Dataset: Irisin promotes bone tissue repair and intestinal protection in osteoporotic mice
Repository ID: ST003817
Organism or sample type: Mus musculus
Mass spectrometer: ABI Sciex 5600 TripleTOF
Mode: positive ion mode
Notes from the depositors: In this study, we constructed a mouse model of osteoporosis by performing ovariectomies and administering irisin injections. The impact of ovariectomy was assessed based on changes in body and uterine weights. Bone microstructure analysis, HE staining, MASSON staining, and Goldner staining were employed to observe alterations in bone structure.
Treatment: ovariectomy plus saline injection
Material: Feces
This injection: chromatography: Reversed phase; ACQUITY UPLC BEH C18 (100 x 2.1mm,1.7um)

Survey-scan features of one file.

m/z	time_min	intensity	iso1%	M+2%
240.0329	2.49	8.8e5	-	-
168.1133	2.49	8.8e5	-	-
339.1669	2.49	7.1e5	-	-
258.0978	2.49	6.9e5	-	-
247.1081	2.50	6.3e6	14	-
407.2397	2.50	3.0e6	17	-
318.2029	2.50	2.9e6	-	-
332.2185	2.50	2.1e6	-	-
363.1637	2.50	1.7e6	-	-
215.0818	2.50	1.6e6	-	-
174.1127	2.50	1.3e6	-	-
358.2079	2.50	1.2e6	-	-
154.0864	2.50	1.1e6	-	-
260.1498	2.50	9.7e5	-	-
164.0708	2.50	7.6e5	-	-
166.0502	2.50	7.3e5	-	-
346.1978	2.50	6.9e5	-	-
265.1551	2.51	7.4e6	13	-
200.0920	2.51	1.9e6	-	-
393.1521	2.52	6.1e6	14	-
288.1923	2.52	3.0e6	12	-
266.1755	2.52	2.3e6	-	-
326.1713	2.52	2.1e6	-	-
261.0875	2.52	1.9e6	-	-
303.0068	2.52	1.3e6	-	-
215.0552	2.52	7.2e5	-	-
172.5202	2.54	6.3e6	15	-
227.0341	2.54	3.8e6	16	-
173.5393	2.54	3.6e6	17	-
302.2079	2.54	3.2e6	14	-
234.1340	2.54	2.8e6	-	-
273.1813	2.54	1.9e6	-	-
174.0553	2.54	1.8e6	-	-
247.5476	2.54	1.5e6	-	-
153.0260	2.54	1.4e6	-	-
330.5609	2.54	1.4e6	-	-
134.0602	2.54	1.1e6	-	-
161.0121	2.54	1.1e6	-	-
236.0394	2.54	9.7e5	-	-
209.0593	2.54	8.4e5	-	-
469.0335	2.54	8.3e5	-	-
270.0357	2.54	6.9e5	-	-
217.0975	2.55	6.7e6	13	-
346.1768	2.55	5.1e6	17	-
300.1995	2.55	4.7e6	28	-
506.1927	2.55	3.9e6	31	-
370.2341	2.55	2.8e6	-	-
246.1897	2.55	2.2e6	-	-
319.2021	2.55	2.1e6	17	-
328.2238	2.55	1.7e6	-	-
156.5452	2.55	9.3e5	-	-
232.1548	2.55	9.2e5	-	-
144.0206	2.55	8.7e5	-	-
372.1872	2.55	7.9e5	-	-
185.0474	2.55	7.8e5	-	-
347.1241	2.55	7.4e5	-	-
284.1708	2.56	1.2e6	-	-
178.0501	2.56	1.1e6	-	-
289.1264	2.56	9.5e5	-	-
327.1709	2.56	7.4e5	-	-
393.2102	2.57	3.7e6	14	-
248.1524	2.57	3.0e6	29	-
425.1923	2.57	2.4e6	30	-
185.1287	2.57	1.0e6	-	-
277.1584	2.57	8.4e5	-	-
388.2548	2.58	5.8e6	18	-
371.2283	2.58	2.1e6	-	-
272.1861	2.58	1.6e6	-	-
220.1700	2.58	1.0e6	-	-
377.1462	2.59	7.0e6	19	-
234.1704	2.59	1.3e6	-	-
236.1650	2.59	1.1e6	-	-
192.0657	2.59	1.1e6	-	-
360.2134	2.59	9.9e5	-	-
133.1051	2.59	7.4e5	-	-
262.1193	2.61	1.2e6	-	-
229.0976	2.61	9.0e5	-	-
252.1236	2.61	8.2e5	-	-
274.2018	2.61	7.2e5	-	-
247.1119	2.61	6.9e5	-	-
407.1898	2.62	8.9e5	-	-
402.2347	2.62	8.4e5	-	-
244.1186	2.62	7.9e5	-	-
239.1395	2.63	1.1e6	-	-
231.1134	2.64	7.0e6	12	-
333.1341	2.64	3.1e6	21	-
324.1923	2.64	2.0e6	-	-
225.0730	2.64	1.2e6	-	-
307.2387	2.64	9.7e5	-	-
446.2397	2.64	9.0e5	-	-
275.1394	2.64	8.1e5	-	-
198.0764	2.64	7.9e5	-	-
441.2240	2.64	7.1e5	-	-
240.1235	2.66	2.3e6	14	-
194.1543	2.66	2.0e6	-	-
113.0965	2.66	2.0e6	-	-
317.1392	2.66	1.8e6	19	-
304.1662	2.66	1.3e6	-	-
604.3238	2.66	1.2e6	-	-
456.1709	2.66	8.0e5	-	-
366.2031	2.66	7.7e5	-	-
155.1545	2.67	1.1e6	-	-
288.1714	2.67	8.6e5	-	-
421.1694	2.67	7.2e5	-	-
432.2813	2.68	3.1e6	22	-
437.2368	2.68	2.0e6	-	-
300.2175	2.69	4.2e6	15	-
350.2077	2.69	1.9e6	26	-
493.2819	2.69	1.6e6	33	-
415.2550	2.69	1.2e6	-	-
302.1507	2.69	1.0e6	-	-
442.2709	2.71	6.5e6	29	-
330.2394	2.71	2.5e6	17	-
221.6391	2.71	1.7e6	-	-
289.1190	2.71	1.6e6	-	-
336.1924	2.71	1.1e6	-	-
333.1529	2.71	9.0e5	-	-
197.0812	2.71	7.1e5	-	-
251.1647	2.72	5.2e6	15	-
233.1541	2.72	1.6e6	-	-
328.1973	2.72	1.4e6	-	-
195.0913	2.72	1.1e6	-	-
209.1540	2.72	1.0e6	-	-
267.1807	2.72	7.6e5	-	-
211.1333	2.73	4.5e6	12	7
231.0869	2.73	2.4e6	-	-
167.0130	2.73	1.7e6	-	-
158.1178	2.73	1.4e6	-	-
181.0974	2.73	9.6e5	-	-
359.2294	2.73	9.1e5	-	-
283.2020	2.73	8.4e5	-	-
346.2343	2.73	8.4e5	-	-
289.1633	2.73	6.9e5	-	-
416.2287	2.74	5.6e6	23	-
279.1710	2.75	4.9e6	16	-
133.1014	2.75	3.3e6	12	-
332.2187	2.75	1.6e6	-	-
354.1458	2.75	1.3e6	-	-
175.1121	2.75	1.1e6	-	-
472.2816	2.75	8.9e5	-	-
179.0706	2.75	7.1e5	-	-
316.2238	2.77	2.0e6	15	-
476.3075	2.77	1.7e6	-	-
481.2631	2.77	1.0e6	-	-
347.1241	2.77	8.5e5	-	-
306.1818	2.78	2.5e6	-	-
302.2081	2.78	2.1e6	16	-
164.1437	2.78	1.9e6	-	-
243.1344	2.78	1.1e6	-	-
245.0485	2.78	8.7e5	-	-
99.0142	2.78	8.3e5	-	-
204.1248	2.79	1.2e6	-	-
338.2079	2.79	1.1e6	-	-
250.1807	2.79	9.1e5	-	-
355.2236	2.79	7.7e5	-	-
287.2335	2.79	7.3e5	-	-
381.1915	2.80	1.9e6	21	-
231.1708	2.80	1.7e6	-	-
274.1079	2.82	7.2e5	-	-
321.2178	2.83	1.8e6	-	-
253.1803	2.84	2.9e6	14	-
235.1697	2.84	2.1e6	-	-
438.2392	2.84	1.6e6	29	-
223.1697	2.84	1.3e6	-	-
178.0865	2.84	8.4e5	-	-
147.0442	2.84	7.9e5	-	-
372.2234	2.85	1.2e6	-	-
520.3333	2.85	8.3e5	-	-
245.1024	2.85	7.7e5	-	-
111.1172	2.87	4.3e6	8	-
287.1397	2.87	9.6e5	-	-
364.2234	2.87	8.0e5	-	-
439.1869	2.87	7.0e5	-	-
380.2186	2.88	3.1e6	18	-
135.1170	2.88	2.4e6	-	-
195.1382	2.88	1.7e6	-	-
344.2551	2.89	2.7e6	16	-
184.0972	2.89	2.3e6	-	-
213.1489	2.89	2.1e6	-	-
311.2070	2.89	1.4e6	-	-
333.1892	2.89	1.2e6	-	-
301.1551	2.89	8.0e5	-	-
182.1292	2.90	3.2e6	-	-
275.1396	2.90	2.6e6	19	-
251.1758	2.90	1.9e6	15	-
363.1552	2.90	1.0e6	-	-
265.1551	2.90	1.0e6	-	-
156.5366	2.92	4.7e6	16	-
164.5228	2.92	2.7e6	-	-
318.1820	2.92	1.8e6	-	-
165.5419	2.92	1.3e6	-	-
214.0478	2.92	1.1e6	-	-
278.1028	2.92	1.0e6	-	-
209.1176	2.93	3.9e6	10	-
191.1070	2.93	1.1e6	-	-
325.1765	2.94	4.0e6	16	-
251.1649	2.94	1.7e6	-	-
182.0815	2.95	6.5e6	-	-
164.0708	2.95	3.5e6	9	-
136.0758	2.95	1.6e6	-	-
397.3068	2.95	9.0e5	-	-
201.5707	2.95	7.8e5	-	-
416.2500	2.95	7.5e5	-	-
642.8700	2.98	7.2e5	88	-
355.2332	3.00	2.0e6	-	-
174.1127	3.00	1.5e6	-	-
245.1389	3.00	1.4e6	-	-
377.2157	3.00	1.4e6	17	-
263.1394	3.00	1.1e6	-	-
225.1126	3.00	1.1e6	-	-
179.1069	3.00	1.0e6	-	-
243.1232	3.00	8.9e5	-	-
170.1177	3.02	1.3e6	-	-
188.1284	3.02	9.8e5	-	-
211.1570	3.03	9.4e5	-	-
202.1516	3.03	8.3e5	-	-
307.1116	3.03	7.7e5	-	-
186.1128	3.04	2.7e6	-	-
178.1593	3.04	2.0e6	12	-
378.2393	3.04	1.2e6	-	-
477.2714	3.04	1.1e6	29	-
421.3068	3.04	8.8e5	-	-
637.2880	3.04	7.0e5	35	-
385.2205	3.05	1.0e6	-	-
157.0861	3.05	7.8e5	-	-
309.2065	3.06	5.0e6	19	-
291.1959	3.06	3.6e6	20	-
201.0962	3.06	1.7e6	22	-
155.1068	3.06	1.2e6	-	-
327.2172	3.06	1.2e6	23	-
110.5221	3.06	1.0e6	-	-
349.0826	3.06	6.9e5	-	-
81.5212	3.08	3.7e6	-	-
141.0547	3.08	3.0e6	-	-
162.0551	3.09	2.3e6	-	-
252.1600	3.09	1.4e6	-	-
202.1229	3.09	7.9e5	-	-
439.1868	3.09	7.4e5	-	-
245.1863	3.10	1.8e6	-	-
140.0707	3.10	1.6e6	-	-
421.2414	3.10	1.5e6	23	-
211.1444	3.10	9.2e5	-	-
168.0657	3.10	8.8e5	-	-
257.0901	3.10	8.2e5	-	-
495.1656	3.10	7.8e5	-	-
165.0548	3.10	7.0e5	-	-
399.2597	3.12	1.5e6	-	-
334.1191	3.12	8.2e5	-	-
212.0920	3.13	1.2e6	-	-
358.2706	3.13	8.3e5	-	-
286.2017	3.13	7.5e5	-	-
330.2643	3.13	7.2e5	-	-
354.2183	3.14	3.2e6	20	-
267.1594	3.14	1.5e6	-	-
689.2851	3.14	1.4e6	31	-
329.2116	3.14	1.4e6	19	-
371.1276	3.14	1.3e6	24	-
203.1433	3.14	1.2e6	-	-
249.1488	3.14	1.1e6	-	-
319.1292	3.14	9.7e5	-	-
291.1707	3.14	8.6e5	-	-
159.1169	3.14	7.3e5	-	-
182.0815	3.15	6.5e6	7	-
164.0707	3.15	3.6e6	8	-
430.2442	3.15	2.5e6	26	-
307.1656	3.17	2.2e6	13	-
222.0764	3.17	2.1e6	-	-
246.0799	3.17	1.7e6	-	-
279.1707	3.17	1.1e6	-	-
413.3017	3.17	7.8e5	-	-
148.0470	3.17	6.9e5	-	-
289.1550	3.18	3.4e6	17	-
331.1181	3.18	1.9e6	19	-
208.0970	3.18	1.2e6	-	-
465.2674	3.19	1.9e6	20	-
443.2859	3.19	1.5e6	20	-
460.3120	3.19	1.3e6	22	-
214.1076	3.20	5.5e6	10	-
168.1021	3.20	4.9e6	9	-
153.0547	3.20	2.0e6	-	-
97.9918	3.20	1.7e6	-	-
319.1657	3.20	1.1e6	-	-
245.1751	3.20	9.5e5	-	-
245.1023	3.22	5.1e6	11	-
120.0446	3.22	2.8e6	-	-
548.2037	3.22	2.1e6	32	-
138.0550	3.22	1.2e6	-	-
437.1712	3.22	1.1e6	-	-
273.1237	3.23	3.6e6	17	-
232.0971	3.23	1.1e6	-	-
176.0708	3.24	1.4e6	-	-
365.2539	3.24	7.3e5	-	-
303.1706	3.25	5.9e6	17	-
279.2070	3.25	1.1e6	-	-
273.1698	3.25	1.1e6	-	-
255.1594	3.25	1.1e6	-	-
183.0654	3.25	1.0e6	-	-
395.2910	3.27	3.4e6	22	-
509.2941	3.27	2.0e6	24	-
504.3384	3.27	1.8e6	23	-
487.3121	3.27	1.2e6	20	-
286.2379	3.28	1.2e6	-	-
466.2918	3.28	1.2e6	25	-
247.1080	3.28	8.5e5	-	-
374.2441	3.29	7.3e6	22	-
385.1432	3.29	2.5e6	18	-
156.0768	3.29	1.2e6	-	-
110.5220	3.29	1.1e6	-	-
273.1601	3.29	1.0e6	-	-
206.0814	3.29	9.9e5	-	-
301.1187	3.29	9.9e5	-	-
316.1394	3.29	9.6e5	-	-
309.1811	3.29	8.4e5	-	-
468.3074	3.30	5.3e6	27	-
207.1858	3.30	1.5e6	-	-
149.0598	3.30	1.4e6	-	-
215.1280	3.30	8.7e5	-	-
548.3647	3.32	2.0e6	29	-
205.0862	3.32	1.9e6	-	-
553.3198	3.32	1.8e6	27	-
133.0648	3.32	1.2e6	-	-
466.2627	3.32	1.1e6	-	-
365.1964	3.32	1.0e6	-	-
502.2838	3.32	9.7e5	-	-
531.3382	3.32	9.6e5	-	-
484.2744	3.32	9.6e5	-	-
409.3066	3.32	8.7e5	-	-
281.1176	3.33	5.0e6	22	-
299.1283	3.33	2.5e6	18	-
334.1654	3.33	1.0e6	-	-
198.5597	3.33	7.7e5	-	-
317.1391	3.33	7.1e5	-	-
180.1020	3.35	2.4e6	-	-
387.1589	3.35	1.1e6	-	-
241.1437	3.35	7.0e5	-	-
484.3024	3.37	2.2e6	30	-
110.5219	3.37	1.2e6	-	-
468.2498	3.37	1.2e6	33	-
312.1445	3.37	8.6e5	-	-
489.3070	3.37	7.7e5	-	-
415.2231	3.38	2.2e6	24	-
305.1498	3.38	1.5e6	-	-
303.1343	3.38	1.1e6	-	-
109.1015	3.39	5.3e6	7	-
592.3906	3.39	2.1e6	34	-
597.3456	3.39	1.8e6	26	-
470.2656	3.39	1.5e6	-	-
321.1450	3.39	1.1e6	-	-
575.3644	3.39	9.3e5	34	-
140.1070	3.39	8.0e5	-	-
217.1074	3.40	3.1e6	11	-
351.2172	3.40	9.4e5	-	-
324.2173	3.40	7.6e5	-	-
337.1762	3.42	3.7e6	-	-
174.1854	3.42	3.5e6	-	-
219.1382	3.42	1.6e6	-	-
309.1658	3.42	7.5e5	-	-
211.1330	3.43	3.6e6	12	-
295.0968	3.43	3.2e6	20	-
339.1919	3.43	2.7e6	19	-
205.5493	3.43	2.0e6	23	-
479.1703	3.43	1.8e6	31	-
636.4168	3.43	1.7e6	35	-
247.1542	3.43	1.2e6	-	-
165.1275	3.43	7.0e5	-	-
445.2337	3.44	5.7e6	30	-
243.0879	3.44	4.7e6	11	-
305.1862	3.44	2.3e6	23	-
348.1446	3.44	2.0e6	-	-
359.1969	3.44	1.2e6	-	-
273.0760	3.44	1.2e6	-	-
619.3901	3.44	7.0e5	-	-
182.0814	3.45	5.2e6	8	-
130.0864	3.45	4.1e6	-	-
164.0707	3.45	3.1e6	-	-
125.0963	3.45	2.0e6	-	-
641.3724	3.45	1.7e6	34	-
397.1795	3.45	1.3e6	-	-
317.2114	3.45	7.0e5	-	-
171.1017	3.46	2.0e6	-	-
155.0597	3.46	8.7e5	-	-
499.1968	3.46	8.0e5	-	-
189.1123	3.46	7.8e5	-	-
271.0605	3.48	6.7e6	16	-
212.1283	3.48	1.1e6	-	-
110.5219	3.48	1.1e6	-	-
362.1506	3.48	7.8e5	-	-
270.1855	3.48	7.6e5	-	-
680.4427	3.49	1.8e6	36	-
307.1655	3.49	1.6e6	-	-
332.2121	3.49	1.4e6	27	-
685.3979	3.49	1.3e6	36	-
286.1438	3.49	8.1e5	-	-
239.1642	3.50	1.2e6	-	-
197.1173	3.50	1.0e6	-	-
314.1599	3.50	8.9e5	-	-
330.2640	3.50	8.8e5	-	-
301.0710	3.50	7.5e5	-	-
148.0757	3.51	3.8e6	-	-
362.7383	3.53	8.3e5	-	-
